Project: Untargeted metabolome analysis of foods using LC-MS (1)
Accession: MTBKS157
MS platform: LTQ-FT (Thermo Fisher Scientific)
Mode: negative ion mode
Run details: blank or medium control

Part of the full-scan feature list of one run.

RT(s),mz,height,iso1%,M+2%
4607,394.566,8.1e2,-,-
4607,460.324,6.1e2,-,-
4611,789.129,1.4e3,-,-
4611,552.399,1.4e3,-,-
4611,394.573,9.4e2,-,-
4611,424.921,9.1e2,-,-
4611,460.332,8.1e2,-,-
4611,552.138,7.7e2,-,-
4614,613.776,2.0e3,-,-
4617,1380.972,1.1e3,-,-
4624,339.200,1.3e3,-,-
4624,424.934,1.0e3,-,-
4624,439.219,9.9e2,-,-
4627,435.242,9.6e2,-,-
4627,1348.939,7.5e2,-,-
4630,215.165,5.4e2,-,-
4634,371.226,1.8e3,-,-
4634,252.075,1.1e3,-,-
4634,341.233,8.8e2,-,-
4637,690.502,1.8e3,-,-
4637,1104.793,7.0e2,-,-
4637,358.250,6.0e2,-,-
4637,318.219,6.0e2,-,-
4637,239.129,5.6e2,-,-
4640,613.788,1.8e3,-,-
4640,313.239,8.2e2,-,-
4644,424.931,9.6e2,-,-
4644,335.205,5.4e2,-,-
4647,339.236,2.0e3,-,-
4647,311.223,1.1e3,-,-
4647,297.153,6.0e2,-,-
4650,613.815,9.7e2,-,-
4654,613.804,1.6e3,-,-
4654,435.242,8.4e2,-,-
4654,920.692,6.5e2,-,-
4654,331.231,6.1e2,-,-
4654,297.243,5.2e2,-,-
4657,1104.823,7.3e2,-,-
4660,285.207,1.9e3,20,-
4660,371.226,1.8e3,-,-
4664,492.355,5.2e2,-,-
4667,215.165,1.3e3,-,-
4667,299.205,8.7e2,-,-
4667,447.064,7.6e2,46,-
4670,373.045,8.3e2,-,-
4677,552.417,1.7e3,-,-
4677,1381.007,1.3e3,-,-
4677,424.938,1.3e3,-,-
4677,920.682,9.1e2,-,-
4677,460.350,8.9e2,-,-
4677,502.198,8.4e2,-,-
4677,358.250,5.8e2,-,-
4680,339.236,1.8e3,25,-
4680,394.587,1.2e3,-,-
4680,1348.939,7.9e2,-,-
4683,421.263,1.4e3,-,-
4686,613.767,1.8e3,-,-
4686,789.119,1.4e3,-,-
4686,552.391,1.1e3,-,-
4686,394.566,9.1e2,-,-
4686,424.919,9.1e2,-,-
4686,393.268,5.9e2,-,-
4689,297.153,5.9e2,-,-
4689,368.269,5.3e2,-,-
4693,424.909,8.6e2,-,-
4693,271.191,5.2e2,-,-
4696,424.927,1.2e3,-,-
4696,1165.991,1.0e3,-,-
4699,789.137,1.7e3,-,-
4699,552.400,1.6e3,-,-
4699,394.574,1.2e3,-,-
4699,1380.961,1.2e3,-,-
4699,460.336,9.9e2,-,-
4699,1104.782,8.9e2,-,-
4699,920.657,8.8e2,-,-
4699,502.183,8.2e2,-,-
4699,309.207,5.2e2,-,-
4706,552.404,1.3e3,-,-
4706,407.266,1.2e3,-,-
4706,502.186,6.7e2,-,-
4709,390.240,5.2e2,-,-
4709,372.229,5.2e2,-,-
4712,613.786,1.9e3,-,-
4712,789.149,1.3e3,-,-
4712,297.244,5.3e2,-,-
4715,339.236,2.0e3,22,-
4719,407.265,1.2e3,-,-
4722,327.218,9.2e2,-,-
4725,613.796,2.0e3,-,-
4725,371.226,1.7e3,-,-
4725,502.201,7.9e2,-,-
4729,690.512,1.9e3,-,-
4729,394.583,1.0e3,-,-
4732,299.205,2.0e3,-,-
4735,229.181,7.6e2,-,-
4739,655.148,1.4e3,36,-
4739,271.228,1.2e3,-,-
4739,331.249,8.3e2,-,-
4739,672.138,6.1e2,-,-
4739,229.180,6.0e2,-,-
4739,341.215,5.3e2,-,-
4742,373.242,1.3e3,-,-
4742,357.210,5.9e2,-,-
4746,299.205,1.7e3,18,-
4746,359.262,1.4e3,-,-
4752,371.226,1.9e3,-,-
4755,613.756,1.8e3,-,-
4755,461.234,5.6e2,-,-
4755,241.181,5.4e2,-,-
4762,502.176,9.4e2,-,-
4762,394.562,7.1e2,-,-
4762,393.268,6.0e2,-,-
4765,613.797,1.5e3,-,-
4765,552.420,1.1e3,-,-
4768,613.807,1.5e3,-,-
4768,341.252,1.1e3,-,-
4768,467.232,8.0e2,-,-
4768,407.284,7.1e2,-,-
4772,252.075,8.7e2,-,-
4772,358.250,7.2e2,-,-
4772,287.030,5.3e2,-,-
4775,285.032,1.5e3,-,-
4775,424.934,1.1e3,-,-
4779,325.184,1.9e3,-,-
4779,1380.954,1.0e3,-,-
4779,405.268,8.3e2,-,-
4779,303.218,8.2e2,-,-
4779,1104.782,7.8e2,-,-
4782,789.119,1.3e3,-,-
4782,424.918,1.0e3,-,-
4782,394.567,1.0e3,-,-
4782,460.326,6.9e2,-,-
4785,325.221,7.5e2,-,-
4785,343.231,7.5e2,-,-
4789,690.509,2.1e3,-,-
4789,789.149,1.4e3,-,-
4789,394.579,1.0e3,-,-
4789,460.342,8.8e2,-,-
4789,502.191,7.1e2,-,-
4792,424.931,1.0e3,-,-
4792,359.262,1.0e3,-,-
4792,411.234,6.3e2,-,-
4792,309.207,5.7e2,-,-
4792,368.275,5.3e2,-,-
4799,1265.986,1.6e3,-,-
4799,789.162,1.4e3,-,-
4799,552.420,1.4e3,-,-
4799,394.586,9.6e2,-,-
4799,460.352,8.6e2,-,-
4799,1104.817,8.6e2,-,-
4799,502.200,7.9e2,-,-
4802,439.219,9.4e2,-,-
4802,394.595,5.9e2,-,-
4808,312.172,5.2e2,-,-
4812,613.811,1.2e3,-,-
4812,271.228,9.9e2,-,-
4818,339.200,1.4e3,-,-
4818,394.574,7.3e2,-,-
4818,358.250,6.9e2,-,-
4822,424.925,7.2e2,-,-
4825,424.935,7.9e2,-,-
4828,552.416,1.2e3,-,-
4828,460.346,7.3e2,-,-
4828,514.164,5.1e2,-,-
4831,550.141,9.3e2,-,-
4831,1348.939,8.6e2,-,-
4831,552.138,8.4e2,-,-
4831,854.488,5.5e2,-,-
4834,690.485,6.8e2,-,-
4834,502.187,6.8e2,-,-
4834,784.448,5.5e2,-,-
4838,613.821,1.9e3,-,-
4838,620.181,6.4e2,-,-
4841,690.506,2.0e3,-,-
4841,613.788,1.8e3,-,-
4841,789.149,1.6e3,-,-
4841,552.408,1.3e3,-,-
4841,1380.978,1.0e3,-,-
4841,920.672,8.3e2,-,-
4841,299.223,7.2e2,-,-
4841,502.201,6.5e2,-,-
4841,552.398,6.0e2,-,-
4844,371.226,1.6e3,-,-
4844,1104.797,7.9e2,-,-
4844,285.029,5.7e2,-,-
4848,424.935,9.6e2,-,-
4851,358.250,6.3e2,-,-
4858,407.266,1.8e3,24,-
4858,389.237,1.4e3,24,-
4858,271.228,1.2e3,26,-
4858,460.362,7.2e2,-,-
4864,690.534,1.9e3,-,-
4864,613.810,1.9e3,-,-
4864,552.429,1.1e3,-,-
4864,394.596,9.4e2,-,-
4864,502.210,7.1e2,-,-
4864,920.706,6.9e2,-,-
4868,1110.082,5.8e2,-,-
4871,313.239,1.8e3,-,-
4871,285.207,9.3e2,-,-
4871,331.231,9.2e2,-,-
4874,690.511,1.6e3,-,-
4874,339.200,1.5e3,-,-
4874,789.152,1.2e3,-,-
4874,552.409,1.1e3,-,-
4874,424.934,8.0e2,-,-
4874,920.670,7.7e2,-,-
4874,394.581,7.1e2,-,-
4878,613.784,1.7e3,-,-
4878,343.231,8.2e2,-,-
4878,394.574,6.8e2,-,-
4881,380.977,1.4e3,-,-
4881,690.491,1.4e3,-,-
4881,229.181,8.5e2,-,-
4881,315.254,8.1e2,-,-
4884,359.262,1.2e3,-,-
4888,339.200,1.4e3,-,-
4888,331.231,9.6e2,-,-
4891,303.218,8.9e2,-,-
4894,340.239,5.9e2,-,-
4894,241.181,5.4e2,-,-
4898,331.249,1.0e3,-,-
4898,358.250,8.3e2,-,-
4901,690.530,2.0e3,-,-
4901,613.808,1.9e3,-,-
4901,502.207,7.5e2,-,-
4901,688.950,6.8e2,-,-
4901,343.231,6.2e2,-,-
4905,421.263,1.8e3,-,-
4905,313.239,1.5e3,-,-
4908,343.267,1.1e3,-,-
4908,552.434,1.1e3,-,-
4908,394.595,8.0e2,-,-
4908,243.197,7.3e2,-,-
4908,460.361,6.2e2,-,-
4911,690.547,1.6e3,-,-
4911,613.820,1.5e3,-,-
4911,789.193,1.1e3,-,-
4911,424.954,7.9e2,-,-
4911,394.600,7.7e2,-,-
4911,407.284,7.2e2,-,-
4911,613.830,6.4e2,-,-
4915,355.231,7.1e2,-,-
4918,690.518,2.0e3,-,-
4918,552.416,1.4e3,-,-
4918,229.181,1.1e3,-,-
4918,394.585,1.1e3,-,-
4918,424.938,9.8e2,-,-
4918,460.348,7.0e2,-,-
4918,368.977,5.6e2,-,-
4918,357.210,5.4e2,-,-
4925,331.249,1.1e3,-,-
4925,358.250,7.8e2,-,-
4928,285.207,7.6e2,-,-
4932,552.407,8.0e2,-,-
4932,297.153,7.5e2,-,-
4932,424.931,7.4e2,-,-
4932,1110.074,5.5e2,-,-
4935,394.587,1.1e3,-,-
4935,394.589,1.0e3,-,-
4938,789.167,1.5e3,-,-
4938,1381.014,1.2e3,-,-
4938,424.942,1.2e3,-,-
4938,460.353,9.1e2,-,-
4938,920.686,8.3e2,-,-
4938,1104.823,7.5e2,-,-
4938,345.228,6.6e2,-,-
4938,340.239,6.5e2,-,-
4941,392.977,1.8e3,-,-
4941,331.249,1.6e3,-,-
4941,552.424,1.5e3,-,-
4945,371.226,1.6e3,-,-
4945,339.200,1.4e3,-,-
4945,476.979,9.1e2,-,-
4948,229.181,1.6e3,-,-
4948,359.262,1.0e3,-,-
4948,329.233,8.6e2,-,-
4952,313.239,1.6e3,21,-
4955,331.231,1.4e3,-,-
4955,358.250,1.0e3,-,-
4955,502.195,7.3e2,-,-
4955,1104.802,7.2e2,-,-
4959,613.800,1.7e3,-,-
4962,313.238,1.9e3,-,-
4962,690.510,1.7e3,-,-
4962,331.249,1.6e3,-,-
4962,285.207,1.1e3,-,-
4968,380.977,8.9e2,-,-
4972,502.185,6.9e2,-,-
4975,326.188,6.5e2,-,-
4975,408.268,6.5e2,-,-
4979,613.782,1.7e3,-,-
4979,394.575,9.1e2,-,-
4979,920.661,7.4e2,-,-
4979,460.338,6.6e2,-,-
4979,309.207,6.0e2,-,-
4982,255.197,1.2e3,-,-
4982,480.173,6.4e2,-,-
4985,690.541,1.8e3,-,-
4985,470.243,5.7e2,-,-
4985,605.446,5.6e2,-,-
4988,357.210,8.1e2,-,-
4988,315.254,7.7e2,-,-
4988,354.219,6.7e2,-,-
4992,340.240,7.9e2,-,-
4992,313.221,6.5e2,-,-
4995,613.824,2.1e3,-,-
4995,789.194,1.5e3,-,-
4995,424.957,1.1e3,-,-
4995,460.372,8.4e2,-,-
4995,358.250,8.3e2,-,-
4995,920.725,7.0e2,-,-
5002,299.259,1.6e3,22,-
5002,331.249,1.5e3,-,-
5002,394.600,8.5e2,-,-
5002,273.207,5.4e2,-,-
5005,690.538,2.1e3,-,-
5005,311.223,1.5e3,-,-
5005,552.433,1.3e3,-,-
5005,375.257,1.3e3,-,-
5005,552.425,1.1e3,-,-
5005,327.218,8.2e2,-,-
5005,429.245,8.2e2,-,-
5005,347.244,7.4e2,-,-
5005,920.700,7.1e2,-,-
5005,429.134,6.8e2,-,-
5008,424.930,8.5e2,-,-
5011,285.028,5.6e2,-,-
5021,394.606,1.2e3,-,-
5021,1110.128,6.2e2,-,-
5024,502.197,7.3e2,-,-
5024,407.284,6.4e2,-,-
5028,690.493,7.0e2,-,-
5031,613.813,2.0e3,-,-
5031,329.233,1.0e3,-,-
5031,394.595,8.1e2,-,-
5031,502.207,7.1e2,-,-
5031,449.944,6.5e2,-,-
5031,295.228,6.4e2,-,-
5031,241.181,5.7e2,-,-
5034,285.029,5.3e2,-,-
5034,267.233,5.1e2,-,-
5037,439.219,1.2e3,-,-
5037,241.181,6.4e2,-,-
5044,341.252,1.1e3,-,-
5044,460.345,8.3e2,-,-
5044,341.215,6.1e2,-,-
5044,519.338,5.3e2,-,-
5047,355.231,6.1e2,-,-
5051,613.829,1.5e3,-,-
5051,315.254,6.6e2,-,-
5054,339.200,1.6e3,-,-
5054,359.262,9.5e2,-,-
5057,1381.013,1.2e3,-,-
5057,424.941,1.2e3,-,-
5057,341.252,1.1e3,-,-
5057,460.354,8.5e2,-,-
5057,502.202,7.1e2,-,-
5061,789.167,1.5e3,-,-
5061,394.589,1.1e3,-,-
5061,460.357,9.1e2,-,-
5061,368.287,5.2e2,-,-
5064,353.215,2.0e3,-,-
5064,343.231,1.0e3,-,-
5064,303.218,5.3e2,-,-
5067,223.207,5.9e2,-,-
5071,327.218,6.0e2,-,-
5071,408.268,5.9e2,-,-
5077,690.493,1.4e3,-,-
5081,313.239,1.9e3,-,-
5081,371.226,1.4e3,-,-
5081,359.262,1.2e3,26,-
5081,461.234,5.6e2,-,-
5084,303.218,6.6e2,-,-
5088,375.257,1.2e3,-,-
5088,243.197,1.2e3,-,-
5091,394.567,5.5e2,-,-
5094,277.145,2.0e3,16,-
5094,613.778,1.4e3,-,-
5094,394.578,1.0e3,-,-
5094,424.926,9.8e2,-,-
5094,613.763,9.1e2,-,-
5094,552.387,6.6e2,-,-
5098,394.583,1.3e3,-,-
5098,1348.938,8.2e2,-,-
5098,794.441,5.7e2,-,-
5098,368.278,5.6e2,-,-
5101,789.158,2.0e3,-,-
5101,552.416,1.6e3,-,-
5101,460.346,9.3e2,-,-
5101,1104.808,9.2e2,-,-
5101,502.196,8.6e2,-,-
5101,620.144,5.8e2,-,-
5101,422.266,5.6e2,-,-
5104,784.448,1.3e3,-,-
5104,854.489,1.1e3,44,-
5104,920.685,9.2e2,-,-
5104,407.284,6.4e2,-,-
5104,514.164,5.3e2,-,-
5107,804.506,1.1e3,-,-
